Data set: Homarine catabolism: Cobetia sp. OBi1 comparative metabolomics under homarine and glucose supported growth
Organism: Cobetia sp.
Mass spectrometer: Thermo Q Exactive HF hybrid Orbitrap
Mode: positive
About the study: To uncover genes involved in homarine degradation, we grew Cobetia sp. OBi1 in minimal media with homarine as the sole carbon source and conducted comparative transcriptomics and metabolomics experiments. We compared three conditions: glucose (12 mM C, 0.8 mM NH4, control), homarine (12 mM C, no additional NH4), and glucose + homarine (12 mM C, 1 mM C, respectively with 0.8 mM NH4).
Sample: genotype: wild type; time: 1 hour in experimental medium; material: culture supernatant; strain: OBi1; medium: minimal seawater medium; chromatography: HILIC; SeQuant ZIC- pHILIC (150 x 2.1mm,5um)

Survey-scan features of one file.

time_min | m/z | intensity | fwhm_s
0.06 | 73.066 | 1.0e6 | 7
0.06 | 91.055 | 5.9e5 | 5
0.06 | 71.050 | 3.9e5 | 4
0.07 | 214.090 | 2.3e8 | 4
0.07 | 231.116 | 2.5e7 | 3
0.07 | 158.027 | 1.8e7 | 4
0.07 | 141.001 | 7.0e6 | 4
0.07 | 228.069 | 6.4e6 | 4
0.07 | 212.074 | 4.8e6 | 4
0.07 | 80.050 | 4.2e6 | 3
0.07 | 95.050 | 3.2e6 | 4
0.07 | 60.045 | 2.4e6 | 4
0.07 | 102.092 | 2.2e6 | 5
0.07 | 230.085 | 2.0e6 | 4
0.07 | 210.058 | 1.7e6 | 4
0.07 | 170.027 | 1.2e6 | 4
0.07 | 105.045 | 8.8e5 | 4
0.07 | 89.035 | 7.0e5 | 4
0.07 | 226.053 | 6.4e5 | 4
0.07 | 108.045 | 5.5e5 | 3
0.07 | 219.048 | 4.5e5 | 4
0.07 | 124.039 | 3.7e5 | 3
0.07 | 97.029 | 2.7e5 | 4
0.07 | 391.285 | 2.7e5 | 315
0.07 | 71.061 | 2.2e5 | 6
0.07 | 84.045 | 2.1e5 | 5
0.09 | 74.097 | 1.2e8 | 3
0.09 | 111.092 | 5.1e7 | 3
0.09 | 113.108 | 3.5e7 | 3
0.09 | 139.123 | 2.6e7 | 3
0.09 | 72.082 | 2.4e7 | 4
0.09 | 88.076 | 1.2e7 | 3
0.09 | 110.060 | 1.0e7 | 4
0.09 | 96.081 | 8.1e6 | 3
0.09 | 100.113 | 6.5e6 | 3
0.09 | 116.107 | 6.0e6 | 3
0.09 | 114.092 | 5.9e6 | 3
0.09 | 98.097 | 5.3e6 | 3
0.09 | 259.148 | 4.4e6 | 3
0.09 | 70.066 | 2.6e6 | 5
0.09 | 112.076 | 2.4e6 | 4
0.09 | 102.128 | 2.1e6 | 3
0.09 | 87.092 | 1.9e6 | 5
0.09 | 97.077 | 1.7e6 | 3
0.09 | 100.076 | 1.3e6 | 15
0.09 | 130.086 | 9.5e5 | 3
0.09 | 94.066 | 9.4e5 | 5
0.09 | 86.061 | 8.6e5 | 5
0.09 | 131.118 | 7.9e5 | 8
0.09 | 90.092 | 7.0e5 | 3
0.09 | 143.040 | 6.6e5 | 3
0.09 | 85.077 | 6.5e5 | 6
0.09 | 125.108 | 5.1e5 | 4
0.09 | 144.138 | 4.9e5 | 4
0.09 | 99.092 | 4.8e5 | 4
0.09 | 142.123 | 4.4e5 | 3
0.09 | 138.055 | 3.8e5 | 4
0.09 | 125.038 | 3.1e5 | 3
0.09 | 86.097 | 2.7e5 | 4
0.09 | 155.118 | 2.4e5 | 4
0.09 | 145.097 | 2.1e5 | 4
0.11 | 123.041 | 2.8e6 | 4
0.11 | 164.067 | 6.8e5 | 4
0.14 | 383.400 | 3.6e5 | 7
0.15 | 324.077 | 5.1e5 | 26
0.15 | 284.197 | 4.6e5 | 44
0.15 | 339.265 | 4.6e5 | 20
0.15 | 194.085 | 3.9e5 | 44
0.15 | 369.135 | 2.3e5 | 33
0.15 | 95.019 | 2.1e5 | 20
0.17 | 296.046 | 5.2e6 | 84
0.17 | 284.164 | 1.4e6 | 19
0.17 | 341.104 | 9.6e5 | 78
0.17 | 297.159 | 7.3e5 | 16
0.17 | 93.022 | 6.5e5 | 20
0.17 | 94.066 | 5.5e5 | 44
0.17 | 269.035 | 5.2e5 | 84
0.17 | 144.077 | 2.6e5 | 89
0.17 | 520.356 | 2.6e5 | 12
0.23 | 309.041 | 9.9e5 | 84
0.23 | 297.050 | 2.5e5 | 79
0.26 | 354.099 | 3.1e5 | 80
0.37 | 116.107 | 2.5e5 | 5
0.39 | 96.081 | 2.6e5 | 30
0.40 | 89.108 | 2.2e5 | 34
0.47 | 100.113 | 3.5e5 | 28
0.47 | 102.092 | 3.2e5 | 6
0.48 | 207.018 | 2.2e5 | 118
0.50 | 114.092 | 2.7e5 | 4
0.51 | 70.066 | 4.3e5 | 5
0.51 | 86.061 | 2.5e5 | 5
0.51 | 116.107 | 2.3e5 | 58
0.81 | 102.092 | 2.9e5 | 8
0.87 | 102.092 | 2.7e5 | 24
0.91 | 94.066 | 4.1e5 | 9
0.91 | 75.101 | 2.4e5 | 155
0.91 | 100.113 | 2.2e5 | 10
1.05 | 265.004 | 3.0e5 | 85
1.07 | 114.092 | 2.2e5 | 11
1.08 | 100.113 | 2.1e5 | 15
1.14 | 367.094 | 1.0e6 | 95
1.14 | 94.066 | 4.2e5 | 14
1.16 | 250.988 | 2.2e6 | 87
1.16 | 277.062 | 3.0e5 | 81
1.18 | 122.082 | 2.2e5 | 65
1.31 | 130.159 | 6.6e5 | 95
1.31 | 94.066 | 4.9e5 | 5
1.33 | 268.015 | 2.1e5 | 83
1.34 | 100.113 | 2.2e5 | 6
1.41 | 94.066 | 3.9e5 | 6
1.44 | 356.132 | 5.4e5 | 9
1.48 | 236.165 | 4.7e5 | 6
1.50 | 328.101 | 4.2e6 | 8
1.51 | 422.143 | 2.5e5 | 8
1.51 | 223.097 | 2.3e5 | 93
1.51 | 177.055 | 2.3e5 | 91
1.51 | 460.270 | 2.2e5 | 8
1.53 | 300.217 | 4.2e5 | 5
1.53 | 300.160 | 3.6e5 | 6
1.53 | 432.239 | 2.3e5 | 10
1.54 | 255.159 | 2.6e5 | 7
1.56 | 300.069 | 6.8e6 | 7
1.56 | 237.091 | 6.7e5 | 7
1.56 | 255.102 | 4.9e5 | 10
1.56 | 272.186 | 2.4e5 | 9
1.64 | 101.060 | 2.7e5 | 14
1.65 | 215.093 | 1.4e6 | 20
1.65 | 163.076 | 9.6e5 | 11
1.65 | 239.128 | 7.4e5 | 11
1.65 | 158.027 | 6.2e5 | 21
1.65 | 158.154 | 3.0e5 | 11
1.65 | 264.069 | 2.2e5 | 6
1.67 | 118.066 | 3.3e6 | 19
1.67 | 309.228 | 1.2e6 | 10
1.70 | 207.159 | 9.3e5 | 7
1.70 | 326.254 | 5.8e5 | 9
1.70 | 313.142 | 4.4e5 | 9
1.70 | 232.191 | 2.2e5 | 12
1.71 | 199.181 | 5.2e6 | 11
1.71 | 224.186 | 5.3e5 | 7
1.71 | 220.147 | 3.6e5 | 10
1.71 | 228.069 | 3.3e5 | 11
1.71 | 477.206 | 2.8e5 | 17
1.71 | 268.212 | 2.2e5 | 8
1.71 | 232.170 | 2.1e5 | 13
1.73 | 214.090 | 1.3e7 | 19
1.73 | 251.186 | 3.4e6 | 8
1.73 | 149.060 | 1.5e6 | 7
1.73 | 231.117 | 1.4e6 | 18
1.73 | 217.107 | 7.9e5 | 7
1.73 | 216.086 | 6.3e5 | 18
1.73 | 144.139 | 4.4e5 | 7
1.73 | 105.034 | 4.3e5 | 11
1.73 | 141.001 | 4.3e5 | 17
1.73 | 296.244 | 3.7e5 | 7
1.73 | 234.134 | 2.9e5 | 8
1.73 | 153.091 | 2.3e5 | 14
1.73 | 173.081 | 2.2e5 | 8
1.74 | 163.133 | 3.4e7 | 5
1.74 | 180.160 | 8.7e6 | 5
1.74 | 107.071 | 3.7e6 | 5
1.74 | 172.133 | 1.6e6 | 14
1.74 | 89.060 | 1.5e6 | 5
1.74 | 112.076 | 8.5e5 | 14
1.74 | 130.087 | 7.9e5 | 7
1.74 | 211.097 | 7.6e5 | 5
1.74 | 218.175 | 5.5e5 | 13
1.74 | 202.123 | 3.4e5 | 13
1.74 | 101.097 | 3.1e5 | 5
1.74 | 83.086 | 2.6e5 | 5
1.74 | 259.148 | 2.5e5 | 19
1.76 | 208.191 | 3.9e5 | 7
1.76 | 204.102 | 3.8e5 | 10
1.76 | 191.128 | 3.1e5 | 5
1.76 | 230.085 | 2.8e5 | 7
1.76 | 208.155 | 2.3e5 | 6
1.77 | 94.066 | 6.3e5 | 33
1.79 | 229.203 | 4.9e5 | 8
1.79 | 237.170 | 3.8e5 | 7
1.79 | 183.102 | 3.5e5 | 13
1.79 | 89.072 | 2.5e5 | 8
1.80 | 171.149 | 3.1e7 | 8
1.80 | 158.118 | 1.3e6 | 13
1.80 | 213.160 | 5.0e5 | 9
1.80 | 149.118 | 4.1e5 | 6
1.80 | 241.228 | 4.0e5 | 9
1.80 | 73.066 | 3.5e5 | 10
1.80 | 391.332 | 3.1e5 | 8
1.80 | 366.312 | 3.1e5 | 8
1.80 | 520.334 | 2.9e5 | 8
1.80 | 210.149 | 2.8e5 | 16
1.80 | 109.102 | 2.6e5 | 15
1.80 | 246.170 | 2.5e5 | 16
1.82 | 196.170 | 3.9e7 | 12
1.82 | 198.186 | 3.8e6 | 12
1.82 | 432.281 | 1.0e6 | 9
1.82 | 254.223 | 7.6e5 | 10
1.82 | 180.102 | 6.0e5 | 14
1.82 | 476.307 | 5.7e5 | 9
1.82 | 179.128 | 5.6e5 | 7
1.82 | 237.197 | 2.6e5 | 12
1.83 | 194.154 | 4.2e6 | 11
1.83 | 379.332 | 1.6e6 | 8
1.83 | 225.196 | 1.1e6 | 16
1.83 | 158.097 | 3.5e5 | 12
1.83 | 117.091 | 3.3e5 | 11
1.83 | 70.066 | 3.0e5 | 71
1.83 | 354.312 | 2.9e5 | 6
1.83 | 204.160 | 2.7e5 | 11
1.85 | 302.197 | 3.3e6 | 8
1.85 | 388.255 | 1.5e6 | 9
1.85 | 238.202 | 9.5e5 | 6
1.85 | 179.064 | 5.5e5 | 10
1.85 | 196.118 | 3.2e5 | 5
1.85 | 187.076 | 3.1e5 | 8
1.85 | 226.144 | 2.6e5 | 35
1.85 | 214.180 | 2.3e5 | 10
1.86 | 184.170 | 1.2e8 | 12
1.86 | 367.332 | 3.5e6 | 8
1.86 | 193.144 | 2.7e6 | 7
1.86 | 156.139 | 2.4e6 | 10
1.86 | 210.170 | 1.3e6 | 7
1.86 | 142.123 | 1.2e6 | 10
1.86 | 242.223 | 3.8e5 | 11
1.86 | 223.154 | 3.1e5 | 9
1.86 | 210.092 | 2.2e5 | 7
1.88 | 135.102 | 9.0e5 | 6
1.88 | 190.050 | 7.3e5 | 9
1.88 | 139.076 | 5.1e5 | 6
1.88 | 176.107 | 2.3e5 | 12
1.89 | 182.154 | 1.4e6 | 10
1.89 | 165.112 | 1.2e6 | 5
1.89 | 215.053 | 8.4e5 | 11
1.89 | 182.139 | 5.8e5 | 5
1.89 | 229.228 | 2.9e5 | 12
1.89 | 159.113 | 2.1e5 | 7
1.91 | 344.228 | 2.1e6 | 8
1.91 | 229.032 | 3.0e5 | 10
1.91 | 327.202 | 2.6e5 | 8
1.92 | 194.118 | 3.5e5 | 23
1.92 | 152.107 | 2.8e5 | 18
1.94 | 173.060 | 2.0e6 | 7
1.94 | 157.134 | 4.3e5 | 10
1.95 | 166.087 | 2.4e6 | 8
1.95 | 200.165 | 4.2e5 | 19
1.95 | 144.081 | 2.2e5 | 10
1.97 | 300.202 | 2.4e6 | 7
1.97 | 283.175 | 1.2e6 | 7
1.97 | 224.071 | 8.3e5 | 10
1.97 | 124.087 | 5.5e5 | 117
1.97 | 154.087 | 4.1e5 | 9
1.97 | 162.092 | 2.7e5 | 13
1.98 | 168.139 | 4.5e5 | 23
1.98 | 196.155 | 2.3e5 | 5
2.00 | 126.092 | 3.1e5 | 16
2.01 | 102.092 | 1.3e6 | 16
2.01 | 167.107 | 4.8e5 | 11
2.01 | 248.186 | 4.2e5 | 10
2.01 | 419.021 | 2.8e5 | 9
2.01 | 148.076 | 2.7e5 | 8
2.03 | 239.149 | 3.8e6 | 6
2.03 | 183.056 | 2.6e5 | 11
2.05 | 256.176 | 1.7e6 | 6
2.05 | 198.055 | 9.4e5 | 18
2.05 | 94.066 | 7.3e5 | 20
2.05 | 198.149 | 5.4e5 | 11
2.05 | 185.118 | 2.7e5 | 9
2.05 | 284.207 | 2.5e5 | 6
2.06 | 100.076 | 1.2e7 | 6
2.06 | 138.092 | 6.8e5 | 12
2.06 | 226.050 | 5.0e5 | 16
2.06 | 216.160 | 3.0e5 | 8
2.08 | 200.071 | 1.5e6 | 11
2.09 | 117.103 | 8.3e5 | 7
2.09 | 152.128 | 4.1e5 | 5
2.11 | 214.050 | 1.4e6 | 10
2.11 | 140.107 | 3.4e5 | 22
2.11 | 150.068 | 2.6e5 | 7
2.11 | 191.045 | 2.6e5 | 7
2.11 | 80.050 | 2.2e5 | 21
2.12 | 128.107 | 3.1e5 | 22
2.12 | 297.254 | 2.3e5 | 5
2.14 | 114.092 | 9.0e7 | 6
2.14 | 195.123 | 9.6e6 | 6
2.14 | 227.176 | 2.4e6 | 11
2.14 | 212.150 | 1.8e6 | 6
2.14 | 240.181 | 7.4e5 | 5
2.14 | 155.118 | 6.7e5 | 6
2.14 | 115.089 | 3.7e5 | 5
2.14 | 133.086 | 3.0e5 | 6
2.14 | 257.027 | 2.5e5 | 6
2.14 | 364.072 | 2.1e5 | 5
2.15 | 174.113 | 9.2e5 | 11
2.15 | 96.081 | 6.1e5 | 7
2.15 | 124.087 | 5.0e5 | 6
2.17 | 124.076 | 6.8e5 | 12
2.17 | 160.076 | 3.9e5 | 13
2.17 | 177.055 | 2.7e5 | 210
2.18 | 358.208 | 2.6e5 | 6
2.20 | 140.034 | 1.0e7 | 6
2.20 | 122.024 | 3.4e6 | 6
2.20 | 173.071 | 1.0e6 | 8
2.20 | 163.050 | 8.8e5 | 6
2.20 | 239.139 | 5.0e5 | 9
2.20 | 284.197 | 3.0e5 | 23
2.20 | 94.029 | 2.8e5 | 6
2.21 | 132.102 | 1.2e6 | 6
2.21 | 188.071 | 7.5e5 | 14
2.21 | 135.097 | 5.8e5 | 9
2.21 | 131.061 | 2.3e5 | 7
2.23 | 146.060 | 4.5e6 | 6
2.23 | 158.118 | 8.9e5 | 6
2.23 | 199.050 | 8.9e5 | 6
2.23 | 201.066 | 8.6e5 | 8
2.23 | 184.134 | 5.7e5 | 6
2.23 | 111.092 | 5.1e5 | 5
2.23 | 280.176 | 3.1e5 | 4
2.23 | 211.144 | 2.9e5 | 6
2.23 | 166.050 | 2.7e5 | 4
2.23 | 217.107 | 2.7e5 | 4
2.23 | 247.202 | 2.3e5 | 4
2.23 | 100.113 | 2.2e5 | 185
2.24 | 174.055 | 3.5e7 | 4
2.24 | 202.180 | 1.2e7 | 5
2.24 | 151.097 | 9.3e6 | 4
2.24 | 138.055 | 7.2e6 | 4
2.24 | 168.123 | 4.9e6 | 4
2.24 | 190.050 | 4.7e6 | 4
2.24 | 110.061 | 3.2e6 | 13
2.24 | 152.071 | 3.1e6 | 4
2.24 | 166.087 | 1.7e6 | 7
2.24 | 196.155 | 1.3e6 | 4
2.24 | 421.093 | 1.2e6 | 5
2.24 | 189.066 | 1.2e6 | 5
2.24 | 187.051 | 1.1e6 | 5
2.24 | 216.066 | 9.1e5 | 5
2.24 | 121.040 | 8.2e5 | 4
2.24 | 314.184 | 7.4e5 | 5
2.24 | 171.056 | 6.8e5 | 5
2.24 | 168.102 | 6.7e5 | 5
2.24 | 164.034 | 6.7e5 | 4
2.24 | 89.060 | 6.0e5 | 4
2.24 | 127.087 | 5.2e5 | 5
2.24 | 125.071 | 4.8e5 | 16
2.24 | 187.144 | 4.7e5 | 4
2.24 | 71.061 | 4.7e5 | 5
2.24 | 142.087 | 4.4e5 | 6
2.24 | 217.061 | 4.4e5 | 5
2.24 | 156.102 | 4.3e5 | 5
2.24 | 213.066 | 4.1e5 | 5
2.24 | 172.040 | 4.1e5 | 6
2.24 | 98.061 | 4.1e5 | 5
2.24 | 215.045 | 4.0e5 | 8
2.24 | 359.243 | 3.9e5 | 5
2.24 | 124.112 | 3.8e5 | 5
2.24 | 196.097 | 3.7e5 | 5
2.24 | 242.045 | 3.5e5 | 4
2.24 | 200.128 | 3.4e5 | 6
2.24 | 225.066 | 3.2e5 | 4
2.24 | 223.087 | 2.8e5 | 11
2.24 | 192.096 | 2.8e5 | 5
2.24 | 172.097 | 2.7e5 | 7
2.24 | 214.061 | 2.7e5 | 5
2.24 | 161.071 | 2.7e5 | 11
2.24 | 186.055 | 2.6e5 | 11
2.24 | 164.071 | 2.6e5 | 5
2.24 | 241.061 | 2.5e5 | 5
2.24 | 197.129 | 2.4e5 | 5
2.24 | 267.145 | 2.4e5 | 4
2.24 | 198.113 | 2.4e5 | 4
2.24 | 182.081 | 2.3e5 | 5
2.24 | 218.139 | 2.3e5 | 4
2.24 | 194.081 | 2.2e5 | 3
2.24 | 182.118 | 2.2e5 | 31
2.26 | 88.040 | 2.3e6 | 5
2.26 | 186.113 | 2.1e6 | 5
2.26 | 150.076 | 1.8e6 | 5
2.26 | 124.087 | 1.6e6 | 5
2.26 | 130.087 | 1.5e6 | 9
2.26 | 188.128 | 1.2e6 | 5
2.26 | 150.055 | 1.2e6 | 4
2.26 | 233.186 | 7.7e5 | 4
2.26 | 197.071 | 7.4e5 | 19
2.26 | 144.102 | 7.3e5 | 9
2.26 | 142.123 | 6.4e5 | 5
2.26 | 195.134 | 5.0e5 | 4
2.26 | 160.097 | 4.7e5 | 5
2.26 | 175.050 | 4.6e5 | 11
2.26 | 125.082 | 3.7e5 | 6
2.26 | 253.128 | 3.6e5 | 4
2.26 | 270.155 | 3.2e5 | 4
2.26 | 315.192 | 2.7e5 | 5
2.26 | 163.039 | 2.7e5 | 4
2.27 | 190.108 | 5.1e5 | 34
2.29 | 104.071 | 1.5e6 | 179
2.29 | 171.113 | 8.6e5 | 193
2.30 | 86.061 | 4.2e5 | 26
2.38 | 261.088 | 9.8e5 | 58
2.38 | 277.062 | 4.5e5 | 49
2.38 | 342.170 | 2.5e5 | 71
